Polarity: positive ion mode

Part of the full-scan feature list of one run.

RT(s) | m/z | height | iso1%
667 | 210.061 | 4.7e5 | -
667 | 706.081 | 4.1e5 | -
667 | 348.070 | 3.9e5 | 11
667 | 705.938 | 3.8e5 | -
667 | 830.424 | 3.4e5 | 93
667 | 706.511 | 2.6e5 | -
667 | 525.030 | 2.2e5 | -
667 | 225.072 | 1.8e5 | -
667 | 766.852 | 1.7e5 | 20
667 | 830.256 | 1.6e5 | -
667 | 759.974 | 1.5e5 | -
667 | 208.045 | 1.5e5 | -
667 | 190.035 | 1.4e5 | -
667 | 619.946 | 1.3e5 | -
667 | 823.594 | 1.3e5 | -
667 | 766.544 | 1.3e5 | -
667 | 241.067 | 1.2e5 | -
667 | 988.314 | 1.2e5 | -
667 | 190.107 | 1.2e5 | -
667 | 708.653 | 1.0e5 | -
667 | 753.969 | 9.7e4 | -
667 | 324.092 | 9.5e4 | -
667 | 231.061 | 9.4e4 | -
667 | 81.998 | 9.0e4 | -
667 | 906.280 | 8.9e4 | -
667 | 137.059 | 7.6e4 | -
667 | 439.020 | 6.7e4 | -
667 | 454.997 | 6.4e4 | -
667 | 360.113 | 6.4e4 | -
667 | 712.006 | 6.2e4 | -
667 | 313.051 | 6.0e4 | -
667 | 706.797 | 6.0e4 | -
667 | 532.974 | 4.8e4 | -
667 | 437.092 | 4.4e4 | -
669 | 830.674 | 3.1e5 | 26
669 | 239.139 | 2.6e5 | 15
669 | 905.916 | 1.9e5 | -
669 | 906.007 | 1.7e5 | -
669 | 905.826 | 1.6e5 | -
669 | 200.040 | 1.4e5 | -
669 | 620.072 | 1.3e5 | -
669 | 766.620 | 1.3e5 | -
669 | 288.071 | 1.0e5 | -
669 | 708.365 | 9.6e4 | -
669 | 766.467 | 7.3e4 | -
669 | 256.263 | 6.0e4 | -
669 | 463.097 | 4.6e4 | -
669 | 272.037 | 4.5e4 | -
669 | 711.863 | 4.4e4 | -
669 | 219.050 | 4.4e4 | -
670 | 333.045 | 2.7e5 | 15
670 | 484.130 | 1.3e5 | 24
670 | 165.051 | 1.2e5 | -
670 | 708.510 | 1.0e5 | -
670 | 708.223 | 9.5e4 | -
670 | 191.019 | 8.9e4 | -
670 | 97.029 | 8.3e4 | -
670 | 426.090 | 8.1e4 | -
670 | 322.076 | 5.9e4 | -
670 | 783.471 | 5.3e4 | -
670 | 97.027 | 5.2e4 | -
670 | 184.006 | 4.9e4 | -
670 | 215.066 | 4.2e4 | -
670 | 124.024 | 4.2e4 | -
672 | 246.985 | 4.4e5 | -
672 | 481.123 | 1.9e5 | -
672 | 340.087 | 1.6e5 | -
672 | 207.061 | 1.4e5 | -
672 | 266.088 | 1.2e5 | -
672 | 619.821 | 1.0e5 | -
672 | 281.099 | 9.0e4 | -
672 | 832.090 | 7.8e4 | -
672 | 289.114 | 6.5e4 | -
672 | 683.070 | 6.0e4 | -
672 | 214.099 | 6.0e4 | -
672 | 741.036 | 5.7e4 | -
672 | 767.083 | 5.1e4 | -
672 | 482.107 | 4.8e4 | -
672 | 307.066 | 4.3e4 | -
673 | 176.038 | 2.1e5 | -
673 | 441.066 | 1.9e5 | -
673 | 194.085 | 1.2e5 | -
673 | 261.060 | 1.2e5 | -
673 | 912.004 | 7.8e4 | -
673 | 830.173 | 7.4e4 | -
673 | 567.062 | 6.3e4 | -
673 | 279.071 | 5.9e4 | -
673 | 426.991 | 5.3e4 | -
673 | 351.103 | 5.2e4 | -
673 | 760.976 | 5.0e4 | 68
675 | 529.987 | 3.2e5 | -
675 | 369.100 | 1.9e5 | -
675 | 831.923 | 1.6e5 | -
675 | 589.043 | 1.3e5 | -
675 | 274.014 | 9.1e4 | -
675 | 476.033 | 8.1e4 | -
675 | 356.058 | 7.5e4 | -
675 | 292.118 | 6.3e4 | -
675 | 152.057 | 5.7e4 | -
675 | 530.133 | 5.1e4 | -
